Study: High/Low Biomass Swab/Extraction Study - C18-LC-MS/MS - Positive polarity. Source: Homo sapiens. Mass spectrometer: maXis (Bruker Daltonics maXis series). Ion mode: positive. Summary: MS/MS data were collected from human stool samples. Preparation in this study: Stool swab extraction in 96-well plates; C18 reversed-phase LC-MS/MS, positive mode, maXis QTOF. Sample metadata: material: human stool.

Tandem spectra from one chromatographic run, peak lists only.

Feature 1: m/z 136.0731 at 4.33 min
# mass|RA
91.0562|16
94.0651|18
95.0277|6
104.0326|19
106.0397|20
126.0400|18
129.1252|18
134.0398|21
136.0722|100

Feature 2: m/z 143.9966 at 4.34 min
# mass|RA
84.0460|53
84.9604|98
100.9890|27
103.9556|27
104.0103|32
112.1464|64
116.9789|48
121.0128|64
121.9657|45
122.0210|56
125.9861|100
131.9602|48
132.0698|41
136.8325|37

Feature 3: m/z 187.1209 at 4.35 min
# mass|RA
120.0502|27
125.9928|34
127.0926|35
128.0161|26
140.9870|36
141.9613|39
145.0983|18
146.0002|47
147.0567|42
155.9786|21
157.0357|29
160.0095|29
163.1135|41
163.9417|10
163.9741|39
168.0297|32
168.0606|37
169.1190|32
170.1185|29
187.1237|100

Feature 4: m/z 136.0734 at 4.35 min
# mass|RA
95.0219|20
95.0898|19
109.0540|22
112.0328|26
114.9621|18
126.0218|23
127.9576|2
132.0675|9
136.0732|100

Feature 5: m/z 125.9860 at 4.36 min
# mass|RA
84.9584|100
84.9708|40
85.0405|12
92.1218|15
93.1302|4
106.0397|33
115.0452|14
123.0356|16
124.0521|40
125.9839|21

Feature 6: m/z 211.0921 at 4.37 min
# mass|RA
84.9580|29
89.0694|47
93.0783|27
95.0839|21
96.1181|41
105.0329|41
106.0376|28
123.1149|27
125.9907|85
133.0862|37
142.9817|49
143.9969|50
149.0585|100
150.0615|25
150.9933|30
151.9844|25
157.0332|23
162.0075|25
168.8218|16
169.0754|48
170.0770|42
175.0365|41
193.0737|53
193.1258|35
195.1286|22
196.1297|23
208.8106|18

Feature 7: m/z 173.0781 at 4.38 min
# mass|RA
87.0433|11
105.0347|16
114.0874|22
131.9464|29
131.9989|35
132.0218|22
132.8890|27
149.9397|18
150.0128|51
155.1088|27
167.0260|20
169.9422|23
173.0792|100

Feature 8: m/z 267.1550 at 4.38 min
# mass|RA
87.0451|34
97.9886|26
99.0424|40
125.9816|46
141.1688|32
163.1458|44
172.0976|23
173.0117|41
186.1109|29
191.0426|42
198.9884|41
204.0148|42
207.0933|26
211.0402|30
215.1411|30
224.7678|26
224.7947|11
226.0155|21
227.1198|15
227.1468|29
233.0214|42
239.1493|37
244.0412|34
245.1357|27
247.2351|28
249.1080|19
251.1109|39
257.0530|20
258.7804|7
263.0903|36
264.1039|9
267.1565|100

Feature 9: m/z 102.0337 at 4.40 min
# mass|RA
79.0161|97
84.9611|94
88.0210|100
92.0550|22
92.1255|25
97.0247|55
100.0303|8

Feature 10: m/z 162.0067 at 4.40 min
# mass|RA
84.9598|60
105.0368|55
107.0452|57
132.9784|51
135.0845|81
136.0638|6
138.1240|43
141.0720|54
143.9958|74
149.0646|47
151.0324|67
152.0800|100
159.9693|35
162.0050|36

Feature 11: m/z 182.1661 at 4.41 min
# mass|RA
97.9697|65
113.9602|30
125.0706|42
125.1395|5
130.9640|39
131.9716|27
139.9643|30
141.9566|100
141.9732|39
142.9556|39
159.9684|64
163.9976|39
165.0049|38
169.0492|45
177.0043|27
178.0878|35

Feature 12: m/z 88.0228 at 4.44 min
# mass|RA
86.0058|81
88.0217|100

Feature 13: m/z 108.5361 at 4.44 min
# mass|RA
90.9064|65
97.8824|100
97.9886|100
99.0029|81
99.0207|35

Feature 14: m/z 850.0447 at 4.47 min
# mass|RA
175.9832|13
183.0650|14
227.9176|14
234.9557|16
236.9561|13
283.0192|19
319.9272|13
351.2836|15
360.9180|15
365.1342|15
466.2795|19
482.9853|18
486.8117|16
500.9458|13
504.9274|16
523.9543|14
531.0342|17
561.7974|15
583.9650|15
586.8052|12
594.2601|14
596.0936|17
620.6262|13
649.3821|13
668.6643|13
669.3740|15
684.0674|14
691.0689|14
702.8523|13
720.4554|16
747.0319|14
808.0074|100
808.1719|13
808.6128|16
809.0022|29
850.0463|28

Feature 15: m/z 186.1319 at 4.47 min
# mass|RA
82.0169|32
84.9562|54
86.0316|51
97.0815|49
118.9678|34
119.9936|61
125.9861|46
127.1111|42
129.9806|69
139.9855|47
143.0388|33
143.9987|67
144.9929|61
145.1055|100
145.9497|33
156.0208|72
159.0001|6
163.1158|91
169.1190|40
170.0433|56
186.1286|64

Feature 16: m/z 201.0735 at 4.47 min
# mass|RA
84.0114|51
97.9915|96
99.0424|48
100.0243|55
101.9483|37
116.9703|49
122.9495|51
123.0047|11
123.0863|50
142.1699|72
143.9984|71
144.1658|34
148.9748|41
156.9734|22
159.9700|38
159.9969|52
162.0025|17
165.0585|49
165.1224|23
172.8705|32
174.0541|61
178.9964|46
179.1161|73
201.0712|100

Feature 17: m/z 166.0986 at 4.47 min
# mass|RA
84.9579|71
85.0405|50
86.0574|32
87.9210|64
104.9594|40
105.0316|45
106.0260|55
117.0392|37
124.0890|47
125.0194|48
125.0884|33
125.9860|44
134.9413|45
141.0461|57
141.9755|31
143.9984|46
145.0576|54
147.9429|27
154.8781|19
155.0711|24
161.0751|65
162.0060|47
166.0995|100

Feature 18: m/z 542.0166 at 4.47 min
# mass|RA
95.0122|22
186.9945|24
211.1039|19
233.0791|19
245.9333|20
312.0511|21
372.0851|27
395.4764|30
396.1436|19
404.4932|23
430.8894|21
431.1577|20
433.9503|31
434.8398|20
452.9937|21
454.8787|28
455.3368|24
456.1984|26
458.9969|19
483.1470|19
489.4880|57
489.9972|28
494.8459|27
498.4918|100
498.6612|25
498.9912|35
500.9902|19
504.9408|21
507.4962|67
507.5632|22
507.9894|45
509.9940|84
510.5035|21
519.0121|35
521.0071|27
540.2856|20

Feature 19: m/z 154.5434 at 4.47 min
# mass|RA
109.0997|100
113.9636|41
128.0206|53
136.0638|41
137.0652|9
143.0317|28
143.9963|53
145.0145|50

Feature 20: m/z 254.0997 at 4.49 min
# mass|RA
80.9223|43
87.0444|70
88.0460|38
111.0773|35
135.9896|9
142.0822|41
151.0741|43
160.9844|34
163.0748|46
169.0157|26
171.0274|29
171.7875|4
172.0928|85
172.1269|43
180.1314|38
184.1832|34
185.9982|33
191.0181|39
194.0056|49
194.0831|41
198.1257|32
198.9017|51
211.9194|47
219.2080|32
224.1068|44
254.0971|100

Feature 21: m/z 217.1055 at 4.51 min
# mass|RA
95.0879|12
97.9927|11
105.0348|12
114.0494|10
115.9962|10
125.9862|18
139.0017|17
142.9985|12
144.0012|10
155.0737|10
158.1515|7
162.9682|11
166.0717|17
166.9491|12
167.0288|16
174.9998|10
176.9383|9
176.9753|8
177.0282|7
178.9991|8
181.0773|7
183.8165|8
187.9311|13
194.0001|5
194.0582|10
194.9150|11
198.0446|15
199.0728|11
201.0920|10
213.0932|17
217.1056|100

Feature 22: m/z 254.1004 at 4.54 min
# mass|RA
91.0506|16
97.9927|61
129.1073|44
135.0777|37
135.9642|46
140.0256|35
141.0249|5
143.1055|44
149.1303|30
151.0986|47
154.9722|45
155.0168|47
167.0802|46
171.0327|40
172.0970|100
181.9988|63
183.1513|35
184.8449|28
184.9396|47
187.0328|50
194.0749|59
195.1344|52
195.9879|38
201.0920|80
212.0150|66
214.0085|52
219.1992|32
231.1468|57
239.1429|100

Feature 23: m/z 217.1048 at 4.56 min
# mass|RA
99.0603|12
104.0083|8
123.0400|17
125.0573|9
128.9175|13
141.0532|9
151.9404|13
154.0159|13
157.9765|5
158.0590|12
158.0798|11
158.9977|11
159.0880|6
173.0767|11
174.9485|12
177.9739|2
183.9863|15
188.9163|9
191.0099|11
197.9495|2
198.0474|11
212.9800|8
217.1049|100

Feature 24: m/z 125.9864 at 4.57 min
# mass|RA
84.0552|34
84.9589|100
103.0212|55
106.0397|39
108.0412|46
111.9950|52
115.0282|58
115.0453|58
116.8500|11
124.0500|51

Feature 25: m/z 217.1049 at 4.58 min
# mass|RA
105.0328|4
133.0680|6
134.9484|6
136.0732|6
141.1312|4
149.9399|7
151.9769|2
158.0890|6
158.1490|3
167.0802|4
176.0007|5
176.0667|3
177.9765|5
184.0295|7
186.9267|7
194.9761|4
195.0460|13
195.1094|7
195.9740|7
197.0526|6
198.1146|5
204.1400|5
217.1051|100

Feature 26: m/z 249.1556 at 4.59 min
# mass|RA
102.0568|33
103.0293|5
136.0708|100
139.0439|31
165.8668|30
173.0877|31
179.0018|18
180.9890|20
189.9809|32
191.0236|16
197.0163|28
198.1370|41
208.0330|39
213.1426|23
227.0631|23
231.0833|28
232.1030|7

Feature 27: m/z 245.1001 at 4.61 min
# mass|RA
97.9907|5
124.0920|38
125.0440|41
151.0423|20
162.0077|7
163.0748|35
169.1450|17
169.9190|23
186.1125|27
187.0735|24
203.9667|27
204.0182|23
204.9190|9
211.0809|28
213.1193|17
213.9299|13
221.0280|27
222.9832|24
224.0354|9
224.2080|5
226.1886|29
229.0627|15
237.0358|17
245.1000|100

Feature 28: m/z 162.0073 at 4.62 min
# mass|RA
84.9580|100
86.0021|59
101.9444|47
105.0328|51
113.9645|39
115.0453|35
121.9727|40
127.0933|59
130.9481|73
138.1030|89
139.8986|18
142.0633|18
143.1031|27
145.1223|41
151.0741|64

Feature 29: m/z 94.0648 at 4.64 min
# mass|RA
82.5365|56
83.5366|50
91.5406|45
94.0654|100

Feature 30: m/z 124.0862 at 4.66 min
# mass|RA
84.0405|20
91.0220|26
97.0305|30
100.0322|22
106.0294|18
124.0854|100

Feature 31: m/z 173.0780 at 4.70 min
# mass|RA
88.0087|28
88.9588|41
92.9653|25
105.0307|10
109.0977|26
114.0929|30
114.1152|31
131.9301|100
132.0173|22
137.9652|28
143.0508|16
149.9423|60
150.0129|14
154.1293|30
173.0763|55

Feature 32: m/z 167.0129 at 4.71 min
# mass|RA
84.9601|100
100.9951|30
102.9687|61
105.0348|47
106.0315|53
124.0829|51
125.0929|35
125.9871|44
126.0598|43
126.9469|47
143.9974|70
144.0226|5
144.9691|43
145.0145|31
149.0574|48
149.9648|63
149.9837|19
150.0178|34
151.0887|40
155.1405|49
156.9038|14
157.9690|22
162.0051|43

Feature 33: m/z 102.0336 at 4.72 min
# mass|RA
79.0178|98
79.0782|2
80.0341|14
85.0002|15
88.0230|100
91.0247|14
91.1018|14
97.0234|7
100.0347|16

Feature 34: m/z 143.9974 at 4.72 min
# mass|RA
79.8865|3
81.0368|24
84.9589|100
97.9901|40
103.9597|36
104.0028|56
122.0187|29
123.0202|6
125.9839|59
131.9677|25
143.9993|76

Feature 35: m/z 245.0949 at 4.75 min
# mass|RA
158.0215|29
159.0905|30
165.1072|24
172.0966|34
173.0014|30
182.0551|33
186.1119|31
187.0001|28
187.0572|29
194.9455|32
200.1008|6
201.1117|22
203.0052|18
203.0350|27
209.0436|30
219.1668|25
224.0354|31
226.2071|27
245.0970|100

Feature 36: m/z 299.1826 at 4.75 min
# mass|RA
106.0254|31
107.0721|41
123.1150|26
136.0708|45
141.1288|38
152.0237|24
160.1102|6
172.1525|27
182.0632|24
196.9996|8
204.0150|23
211.0693|48
211.0953|31
215.1880|40
216.0697|37
224.1366|23
233.0004|34
237.1184|12
239.0450|25
239.2602|29
240.1341|32
240.1458|28
246.0363|37
248.0269|23
256.2474|3
257.2452|100
258.2596|38
270.2722|7
275.2623|21
280.2434|37
295.1100|21
296.9759|12
297.0292|23
297.2018|8
297.2711|21
299.1864|33

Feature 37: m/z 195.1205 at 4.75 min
# mass|RA
89.0601|48
97.9907|51
108.9586|26
110.0738|51
114.9046|17
116.9833|36
123.0775|42
133.0950|52
134.0905|43
136.0726|100
136.0917|47
137.0839|56
154.9351|47
155.9737|52
163.1027|9
170.9700|48
170.9910|55
171.8162|46
171.9595|45
176.0218|45
177.1129|50

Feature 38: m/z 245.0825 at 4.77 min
# mass|RA
141.0910|58
154.0726|95
160.9869|78
163.0037|71
173.9939|60
184.1643|78
190.1315|66
199.0980|98
203.9865|66
204.0160|80
205.0158|66
214.0694|100
216.0901|62
219.0167|62
221.9986|68
226.1921|72
226.9342|18
227.2009|86
243.0578|51

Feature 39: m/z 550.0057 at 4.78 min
# mass|RA
81.0672|51
115.9598|100
133.9800|80
229.9181|53
250.9190|57
277.0010|43
287.0978|48
290.3071|47
297.1422|44
304.8756|46
316.0679|74
321.9270|52
326.6889|58
337.1031|82
338.2273|47
360.9446|49
365.1382|44
396.7614|52
431.9385|45
444.2057|57
470.9883|60
483.0074|53
494.8770|44
505.2851|43
509.1269|45
510.5006|65
518.5732|68
519.0120|60
519.5153|68
523.9658|46
527.0078|58
527.1290|46
527.2477|45
528.4719|45
542.5317|64
545.9825|56

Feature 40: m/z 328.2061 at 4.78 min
# mass|RA
84.9086|82
99.9985|66
102.0890|20
109.1039|43
111.1172|20
119.0546|42
136.0719|64
141.0603|56
145.9594|49
157.0159|56
166.1690|68
197.0526|74
207.0534|42
207.1707|47
231.9908|15
233.0398|37
239.1341|37
250.2140|44
263.2453|18
265.8971|45
267.1045|51
269.0577|55
270.0957|55
271.0769|27
282.8588|58
285.1641|57
285.2782|100
291.1987|42
293.2106|53
302.0322|35
303.2912|40
304.1713|40
305.0249|20
310.2487|66
312.1742|60
328.2108|44
